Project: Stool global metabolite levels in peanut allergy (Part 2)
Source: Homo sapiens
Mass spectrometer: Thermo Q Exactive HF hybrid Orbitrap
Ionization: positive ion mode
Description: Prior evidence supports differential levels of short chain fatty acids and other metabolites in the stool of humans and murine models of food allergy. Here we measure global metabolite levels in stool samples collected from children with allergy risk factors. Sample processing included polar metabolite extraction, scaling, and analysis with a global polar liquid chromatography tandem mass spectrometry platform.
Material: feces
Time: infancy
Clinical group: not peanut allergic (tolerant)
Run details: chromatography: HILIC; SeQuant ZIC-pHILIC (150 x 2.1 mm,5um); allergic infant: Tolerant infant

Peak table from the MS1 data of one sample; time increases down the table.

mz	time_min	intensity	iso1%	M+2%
290.170	13.86	3.3e5	-	-
383.118	13.94	9.8e4	14	-
246.252	13.96	1.7e5	13	-
180.045	13.98	1.6e5	-	-
383.114	13.98	1.1e5	13	-
394.191	13.98	9.9e4	-	-
159.113	14.01	1.8e5	4	-
424.202	14.01	1.2e5	-	-
134.082	14.03	1.2e5	-	-
132.139	14.05	5.4e5	5	-
177.103	14.07	5.1e5	-	-
279.155	14.07	3.0e5	-	-
214.091	14.07	2.1e5	-	-
169.097	14.07	1.9e5	-	-
128.071	14.07	1.2e5	-	-
203.223	14.09	1.0e5	-	-
163.133	14.11	2.5e5	-	-
86.097	14.14	2.0e5	-	-
337.173	14.14	1.0e5	16	-
337.170	14.16	1.1e5	15	-
233.125	14.22	4.8e5	-	-
171.113	14.22	4.6e5	-	-
152.129	14.22	2.8e5	-	-
105.070	14.22	1.1e5	-	-
249.144	14.24	1.2e5	12	-
122.007	14.24	9.6e4	16	-
227.101	14.29	9.9e4	-	-
146.082	14.40	1.3e5	-	-
134.082	14.40	9.8e4	-	-
194.103	14.42	3.1e5	-	-
180.045	14.42	1.2e5	-	-
128.107	14.49	3.9e5	-	-
89.108	14.53	5.3e5	-	-
216.147	14.58	2.9e5	18	-
290.146	14.60	2.8e5	6	-
213.085	14.60	2.5e5	-	-
208.653	14.60	1.1e5	-	-
216.147	14.62	3.9e5	13	-
160.097	14.62	1.9e5	-	-
88.076	14.62	1.6e5	-	-
277.102	14.64	1.2e5	8	-
277.104	14.66	1.5e5	6	-
293.169	14.66	1.3e5	16	-
248.076	14.71	1.3e5	-	-
293.172	14.73	1.1e5	18	-
248.077	14.75	1.2e5	-	-
89.108	14.78	4.5e5	-	-
142.123	14.78	1.3e5	-	-
175.144	14.84	3.4e5	-	-
120.066	14.84	1.0e5	-	-
128.107	14.94	5.1e5	4	-
146.981	14.94	3.8e5	-	-
128.071	14.94	1.5e5	-	-
146.131	14.94	1.1e5	-	-
120.066	14.94	1.1e5	-	-
183.966	14.94	1.0e5	-	-
142.939	14.96	5.8e5	-	-
86.097	14.96	4.7e5	-	-
213.099	14.96	4.4e5	-	-
137.984	14.96	1.5e5	-	-
88.076	14.96	1.4e5	-	-
148.061	14.96	1.1e5	-	-
145.103	15.02	1.0e5	-	-
262.889	15.04	1.0e5	-	-
287.162	15.07	1.4e5	-	-
287.165	15.09	1.3e5	-	-
205.155	15.09	1.1e5	-	-
76.064	15.09	1.1e5	-	-
145.165	15.09	1.1e5	-	-
164.921	15.11	2.1e5	-	-
180.045	15.11	9.8e4	-	-
246.182	15.15	3.5e5	8	-
76.088	15.15	1.3e5	-	-
246.180	15.17	2.7e5	10	-
89.072	15.28	2.3e5	-	-
260.196	15.34	2.0e5	11	-
152.129	15.34	1.8e5	-	-
76.064	15.34	1.1e5	-	-
213.098	15.38	1.7e5	-	-
180.045	15.40	1.0e5	-	-
104.088	15.43	1.5e5	-	-
131.145	15.43	1.2e5	-	-
117.103	15.45	4.8e5	-	-
92.071	15.45	3.6e5	-	-
234.077	15.45	3.2e5	-	-
260.198	15.45	2.1e5	13	-
104.126	15.47	2.6e5	-	-
169.097	15.47	1.0e5	-	-
76.088	15.47	9.8e4	-	-
100.076	15.49	5.0e5	-	-
106.087	15.54	5.9e5	-	-
156.077	15.54	1.8e5	-	-
252.169	15.54	1.5e5	20	-
88.076	15.54	1.5e5	-	-
144.102	15.56	1.7e5	-	-
252.172	15.56	1.1e5	28	-
104.088	15.58	4.4e5	6	-
131.145	15.58	3.3e5	-	-
131.090	15.58	2.1e5	-	-
122.007	15.58	1.3e5	-	-
234.077	15.60	3.8e5	10	-
152.128	15.60	2.3e5	-	-
163.133	15.62	1.9e5	-	-
144.618	15.64	3.6e5	-	-
156.077	15.66	1.9e5	-	-
169.098	15.66	1.2e5	-	-
100.113	15.66	1.0e5	-	-
104.088	15.68	4.4e5	-	-
171.149	15.68	1.5e5	-	-
147.113	15.70	1.2e5	-	-
153.103	15.70	9.7e4	-	-
187.119	15.72	4.3e5	7	-
144.618	15.72	3.2e5	-	-
152.129	15.72	1.5e5	-	-
213.099	15.72	1.3e5	-	-
104.128	15.72	1.2e5	-	-
105.105	15.72	1.1e5	-	-
131.145	15.74	4.2e5	7	-
131.090	15.74	2.4e5	-	-
137.984	15.74	1.4e5	-	-
105.043	15.74	1.1e5	-	-
128.071	15.74	1.0e5	-	-
72.082	15.76	6.1e5	-	-
132.115	15.76	4.2e5	-	-
163.108	15.76	1.1e5	-	-
354.286	15.76	1.1e5	-	-
171.113	15.79	1.7e5	-	-
120.973	15.79	1.3e5	-	-
249.146	15.79	1.1e5	-	-
146.082	15.79	1.0e5	-	-
131.092	15.81	1.8e5	-	-
104.089	15.81	1.6e5	-	-
147.113	15.85	2.1e5	-	-
104.127	15.85	1.5e5	-	-
123.092	15.85	9.8e4	-	-
234.078	15.89	5.1e5	-	-
86.097	15.89	1.5e5	-	-
163.108	15.89	1.1e5	-	-
187.119	15.91	3.9e5	-	-
105.043	15.91	1.1e5	-	-
214.091	15.91	1.0e5	-	-
137.610	15.95	1.1e5	-	-
252.170	15.95	1.1e5	-	-
128.071	16.02	1.0e5	-	-
89.108	16.06	4.1e5	-	-
144.102	16.09	1.8e5	-	-
122.081	16.09	1.5e5	-	-
122.072	16.09	1.1e5	-	-
253.153	16.09	1.0e5	-	-
130.602	16.11	5.3e5	-	-
143.118	16.11	4.3e5	4	-
166.108	16.15	1.1e5	-	-
180.045	16.17	1.5e5	-	-
162.132	16.17	1.4e5	-	-
223.144	16.19	5.2e5	-	-
168.030	16.19	3.7e5	-	-
219.171	16.19	3.5e5	7	-
171.113	16.19	2.2e5	-	-
86.097	16.19	1.4e5	-	-
253.156	16.19	1.1e5	-	-
130.087	16.19	1.0e5	-	-
213.099	16.21	1.6e5	-	-
163.133	16.28	2.2e5	-	-
122.071	16.28	1.6e5	-	-
137.984	16.28	1.5e5	-	-
120.973	16.28	1.5e5	-	-
214.091	16.28	1.1e5	-	-
171.149	16.34	2.0e5	-	-
134.118	16.34	1.7e5	-	-
186.944	16.36	1.2e5	-	-
214.091	16.36	1.1e5	-	-
213.099	16.38	1.9e5	-	-
234.077	16.42	1.9e5	-	-
270.180	16.42	1.6e5	-	-
121.041	16.42	1.6e5	-	-
202.922	16.42	1.0e5	-	-
122.081	16.44	6.4e5	-	-
121.090	16.47	1.5e5	-	-
270.182	16.47	1.4e5	-	-
86.097	16.49	1.1e5	-	-
169.098	16.49	1.0e5	-	-
138.062	16.51	2.0e5	-	-
213.099	16.55	1.6e5	14	-
120.973	16.55	1.2e5	-	-
146.981	16.57	2.6e5	-	-
121.089	16.57	2.4e5	-	-
123.092	16.57	2.1e5	-	-
138.120	16.59	2.7e5	-	-
124.041	16.59	1.0e5	-	-
138.121	16.61	2.6e5	-	-
171.149	16.61	2.2e5	-	-
128.071	16.61	1.1e5	-	-
121.041	16.63	2.7e5	-	-
135.092	16.63	1.4e5	-	-
121.089	16.66	3.0e5	-	-
122.007	16.66	2.0e5	12	-
137.984	16.70	1.2e5	-	-
100.113	16.76	1.0e5	-	-
138.062	16.78	4.9e5	-	-
138.122	16.78	3.4e5	-	-
168.946	16.78	2.2e5	-	-
140.098	16.78	2.1e5	17	-
213.099	16.78	1.5e5	-	-
146.081	16.78	1.0e5	-	-
91.055	16.81	5.6e5	-	-
121.040	16.81	2.5e5	13	-
147.113	16.81	2.3e5	-	-
349.181	16.81	2.0e5	28	8
169.098	16.81	1.3e5	-	-
180.045	16.81	1.0e5	-	-
138.121	16.83	4.9e5	-	-
121.089	16.83	4.3e5	-	-
186.945	16.83	1.4e5	13	-
137.984	16.83	1.2e5	-	-
102.092	16.83	1.1e5	-	-
88.076	16.85	2.0e5	-	-
144.081	16.85	1.6e5	-	-
86.097	16.85	1.4e5	-	-
125.038	16.85	1.1e5	-	-
124.042	16.85	1.1e5	-	-
121.041	16.87	4.5e5	-	-
265.113	16.87	3.4e5	-	-
117.103	16.87	3.1e5	-	-
151.659	16.87	3.1e5	-	-
93.070	16.87	1.9e5	-	-
203.224	16.87	1.1e5	-	-
183.105	16.87	9.9e4	-	-
298.186	16.89	5.7e5	16	-
151.591	16.89	3.5e5	-	-
349.177	16.89	2.1e5	27	-
72.082	16.89	1.6e5	-	-
202.922	16.89	1.0e5	-	-
152.627	16.89	1.0e5	-	-
298.188	16.91	4.8e5	19	-
105.043	16.91	1.0e5	-	-
144.102	16.94	9.8e4	-	-
152.071	16.96	1.1e5	-	-
215.655	16.98	3.3e5	-	-
90.056	17.00	2.0e5	-	-
147.113	17.00	1.7e5	-	-
302.242	17.00	1.7e5	-	-
86.097	17.00	1.2e5	-	-
215.654	17.02	3.4e5	23	-
140.098	17.02	2.1e5	-	-
152.071	17.02	1.8e5	-	-
130.087	17.02	1.1e5	-	-
151.183	17.02	1.0e5	-	-
137.706	17.02	9.8e4	-	-
138.063	17.04	4.7e5	9	-
121.041	17.04	4.4e5	-	-
213.123	17.04	4.0e5	19	-
139.089	17.04	2.3e5	-	-
72.082	17.04	2.0e5	-	-
163.133	17.04	1.6e5	-	-
183.106	17.04	1.4e5	-	-
120.973	17.06	1.6e5	-	-
123.072	17.06	1.1e5	-	-
150.057	17.06	1.1e5	-	-
138.121	17.08	4.7e5	10	-
151.659	17.08	4.7e5	18	-
121.089	17.08	4.3e5	9	-
302.245	17.08	1.9e5	-	-
268.164	17.08	1.0e5	-	-
128.071	17.08	1.0e5	-	-
83.061	17.10	6.0e5	-	-
121.042	17.10	3.8e5	-	-
213.124	17.10	3.3e5	-	-
151.593	17.10	2.7e5	-	-
186.945	17.10	1.5e5	-	-
144.618	17.10	1.4e5	-	-
137.985	17.10	1.3e5	-	-
161.129	17.10	1.0e5	-	-
209.128	17.12	1.0e5	-	-
125.038	17.12	9.6e4	-	-
213.099	17.14	1.5e5	-	-
93.071	17.17	1.3e5	-	-
180.045	17.17	1.2e5	-	-
102.092	17.19	3.5e5	4	-
122.007	17.19	1.4e5	-	-
152.629	17.21	4.5e5	-	-
138.063	17.21	2.3e5	-	-
186.945	17.21	1.0e5	-	-
209.129	17.23	1.2e5	13	-
169.098	17.23	1.1e5	-	-
138.062	17.25	3.6e5	-	-
168.946	17.25	1.5e5	-	-
151.660	17.25	1.4e5	-	-
137.984	17.25	1.2e5	-	-
121.089	17.27	3.3e5	-	-
150.055	17.27	2.3e5	-	-
168.030	17.27	1.4e5	-	-
72.082	17.29	1.9e5	-	-
130.087	17.29	1.1e5	-	-
243.133	17.29	9.6e4	-	-
134.101	17.31	3.9e5	-	-
150.056	17.31	1.9e5	-	-
76.076	17.35	3.8e5	-	-
138.121	17.35	2.8e5	-	-
171.150	17.35	1.6e5	-	-
133.125	17.35	1.2e5	-	-
133.069	17.37	1.3e5	-	-
204.133	17.39	1.6e5	-	-
190.164	17.42	2.4e5	-	-
138.121	17.42	2.1e5	9	-
70.066	17.44	4.0e5	-	-
121.089	17.44	1.9e5	-	-
341.216	17.44	9.8e4	-	-
167.118	17.46	2.8e5	9	-
204.135	17.46	2.8e5	9	-
191.139	17.46	1.5e5	-	-
328.185	17.46	1.3e5	-	-
133.070	17.50	2.4e5	-	-
133.125	17.52	2.9e5	-	-
204.135	17.54	2.2e5	-	-
86.097	17.54	1.7e5	-	-
138.061	17.54	1.2e5	-	-
102.092	17.54	1.0e5	-	-
70.066	17.56	5.9e5	-	-
224.140	17.56	1.2e5	13	-
265.185	17.56	1.2e5	-	-
121.090	17.56	1.1e5	-	-
357.226	17.56	1.1e5	-	-
177.061	17.58	6.3e5	-	-
134.095	17.58	2.9e5	-	-
171.150	17.58	1.7e5	-	-
217.055	17.58	1.2e5	-	-
128.071	17.58	1.0e5	-	-
265.188	17.58	9.6e4	-	-
168.030	17.60	1.3e5	-	-
191.139	17.64	5.1e5	-	-
357.222	17.64	1.4e5	-	-
150.055	17.64	1.1e5	-	-
116.049	17.64	9.6e4	-	-
289.149	17.67	1.2e5	-	-
86.097	17.67	1.1e5	-	-
133.070	17.71	1.8e5	-	-
289.152	17.71	1.1e5	16	-
86.061	17.73	1.8e5	-	-
137.610	17.73	1.7e5	-	-
133.126	17.75	1.5e5	-	-
103.087	17.75	1.5e5	-	-
133.070	17.79	1.9e5	-	-
182.103	17.84	2.3e5	-	-
86.097	17.86	1.2e5	-	-
74.097	17.88	2.5e5	-	-
344.180	17.88	1.9e5	13	-
213.099	17.88	1.5e5	-	-
114.056	17.88	1.0e5	-	-
344.183	17.90	1.5e5	16	-
169.098	17.90	1.0e5	-	-
234.076	17.92	1.0e5	-	-
137.984	17.96	1.7e5	-	-
213.099	17.96	1.3e5	-	-
189.161	17.96	1.0e5	-	-
247.185	17.99	4.2e5	-	-
122.007	18.05	1.6e5	-	-
458.221	18.05	1.6e5	-	-
86.097	18.12	1.5e5	-	-
117.103	18.14	5.0e5	-	-
100.076	18.14	4.6e5	-	-
88.076	18.14	1.5e5	-	-
458.225	18.14	1.4e5	25	-
130.087	18.16	2.3e5	5	-
320.166	18.16	1.2e5	-	-
213.099	18.19	1.5e5	9	-
168.030	18.19	1.3e5	-	-
229.119	18.21	2.6e5	8	-
90.056	18.21	2.4e5	-	-
120.973	18.21	1.8e5	-	-
234.078	18.21	1.6e5	-	-
320.163	18.23	1.0e5	-	-
180.045	18.27	1.2e5	-	-
163.133	18.29	2.4e5	7	-
137.984	18.29	1.8e5	-	-
89.108	18.38	2.0e5	-	-
202.922	18.38	1.0e5	-	-
229.119	18.40	1.7e5	-	-
234.078	18.40	1.4e5	-	-
303.154	18.42	1.4e5	-	-
122.007	18.44	2.1e5	8	7
199.108	18.49	2.9e5	-	-
234.078	18.49	1.3e5	9	7
120.102	18.51	3.6e5	-	-
202.922	18.51	1.0e5	-	-
168.946	18.53	2.9e5	-	-
120.973	18.53	2.0e5	-	-
186.944	18.53	1.7e5	-	-
213.099	18.53	1.2e5	-	-
303.156	18.64	4.2e5	8	-
102.092	18.64	4.1e5	-	-
178.108	18.64	1.3e5	-	-
189.135	18.64	1.2e5	-	-
186.945	18.67	1.6e5	-	-
137.984	18.71	1.7e5	-	-
246.182	18.73	2.4e5	-	-
202.922	18.73	9.7e4	-	-
76.076	18.75	3.8e5	-	-
95.061	18.77	6.1e5	2	-
303.156	18.77	1.6e5	-	-
186.945	18.92	1.3e5	10	12
